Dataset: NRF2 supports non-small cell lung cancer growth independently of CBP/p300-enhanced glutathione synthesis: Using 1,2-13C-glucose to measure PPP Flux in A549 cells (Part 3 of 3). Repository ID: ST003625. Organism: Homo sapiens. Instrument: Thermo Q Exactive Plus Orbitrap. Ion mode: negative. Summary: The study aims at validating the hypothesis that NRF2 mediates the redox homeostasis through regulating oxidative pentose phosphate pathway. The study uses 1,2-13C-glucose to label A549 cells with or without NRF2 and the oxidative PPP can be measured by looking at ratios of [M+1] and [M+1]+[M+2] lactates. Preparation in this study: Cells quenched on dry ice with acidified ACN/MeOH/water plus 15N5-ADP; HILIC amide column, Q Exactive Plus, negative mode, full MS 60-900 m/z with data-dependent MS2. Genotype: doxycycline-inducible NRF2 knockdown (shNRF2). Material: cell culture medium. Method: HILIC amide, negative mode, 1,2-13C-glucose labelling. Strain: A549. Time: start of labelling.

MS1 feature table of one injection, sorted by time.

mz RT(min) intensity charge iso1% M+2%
171.067 0.93 9.9e5 - - -
92.024 0.93 9.9e5 - - -
159.067 0.93 9.2e5 - - -
133.051 0.93 8.9e5 - - -
105.045 0.93 7.7e5 - - -
116.024 0.93 7.0e5 - - -
148.051 0.93 6.1e5 1 11 -
144.056 0.93 5.7e5 - - -
150.066 0.93 5.6e5 - - -
198.078 0.93 4.7e5 - - -
173.082 0.93 4.7e5 - - -
134.035 0.93 4.6e5 - - -
110.035 0.93 4.5e5 - - -
97.039 0.93 4.4e5 - - -
225.089 0.93 3.9e5 - - -
95.024 0.93 3.7e5 - - -
108.055 0.93 3.5e5 - - -
162.066 0.93 3.4e5 - - -
104.024 0.93 3.3e5 - - -
107.037 0.93 3.3e5 - - -
184.062 0.93 2.9e5 - - -
185.083 0.93 2.9e5 - - -
106.075 0.93 2.8e5 - - -
210.078 0.93 2.8e5 - - -
142.040 0.93 2.8e5 - - -
183.067 0.93 2.4e5 - - -
212.094 0.93 2.3e5 - - -
106.044 0.93 2.1e5 - - -
202.073 0.93 2.1e5 - - -
158.046 0.93 2.0e5 - - -
169.051 0.93 2.0e5 - - -
196.062 0.93 2.0e5 - - -
89.013 0.93 2.0e5 - - -
143.035 0.93 1.7e5 - - -
239.105 0.93 1.6e5 - - -
161.046 0.93 1.5e5 - - -
214.073 0.93 1.4e5 - - -
117.045 0.93 1.2e5 - - -
122.071 0.93 1.1e5 - - -
174.066 0.93 1.1e5 - - -
106.006 0.93 1.1e5 - - -
181.051 0.93 1.0e5 - - -
91.021 0.93 1.4e6 - - -
136.051 0.93 6.4e5 1 9 -
122.035 0.93 5.4e5 - - -
146.071 0.93 4.2e5 - - -
156.056 0.93 2.4e5 - - -
106.036 0.93 2.2e5 - - -
527.236 0.93 1.9e5 1 48 -
187.062 0.93 1.7e5 - - -
216.089 0.93 1.6e5 - - -
409.244 0.93 1.4e5 - - -
146.035 0.93 1.3e5 - - -
339.327 0.94 4.6e5 - - -
126.904 0.94 3.1e5 - - -
367.358 0.94 1.2e5 - - -
66.008 0.95 3.8e5 - - -
351.252 0.95 1.3e5 - - -
315.075 0.95 1.6e6 - - -
371.066 0.95 1.5e6 1 31 22
126.904 0.95 1.2e6 - - -
205.159 0.95 1.1e6 1 15 -
119.016 0.95 1.1e6 - - -
373.045 0.95 1.1e6 1 29 20
242.176 0.95 1.0e6 1 18 -
224.027 0.95 1.0e6 - - -
299.026 0.95 1.0e6 - - -
157.122 0.95 9.7e5 1 10 -
311.296 0.95 8.0e5 1 21 -
225.062 0.95 7.9e5 - - -
134.894 0.95 7.9e5 - - -
365.267 0.95 6.7e5 1 21 -
658.517 0.95 6.2e5 1 32 -
233.154 0.95 6.2e5 1 17 -
166.040 0.95 6.2e5 - - -
388.156 0.95 5.9e5 1 26 -
248.846 0.95 5.0e5 - - -
68.994 0.95 4.9e5 - - -
130.991 0.95 4.9e5 - - -
329.270 0.95 4.4e5 - - -
93.000 0.95 4.3e5 - - -
417.322 0.95 4.1e5 1 26 -
297.280 0.95 4.0e5 1 23 -
149.009 0.95 4.0e5 - - -
417.251 0.95 3.8e5 - - -
351.185 0.95 3.3e5 - - -
259.813 0.95 3.1e5 - - -
185.154 0.95 2.9e5 - - -
261.813 0.95 2.9e5 - - -
62.243 0.95 2.9e5 - - -
279.233 0.95 2.8e5 - - -
343.170 0.95 2.7e5 - - -
132.867 0.95 2.7e5 - - -
70.816 0.95 2.6e5 - - -
171.102 0.95 2.6e5 - - -
326.270 0.95 2.3e5 - - -
136.891 0.95 2.3e5 - - -
235.064 0.95 2.3e5 - - -
303.233 0.95 2.2e5 - - -
241.039 0.95 2.0e5 - - -
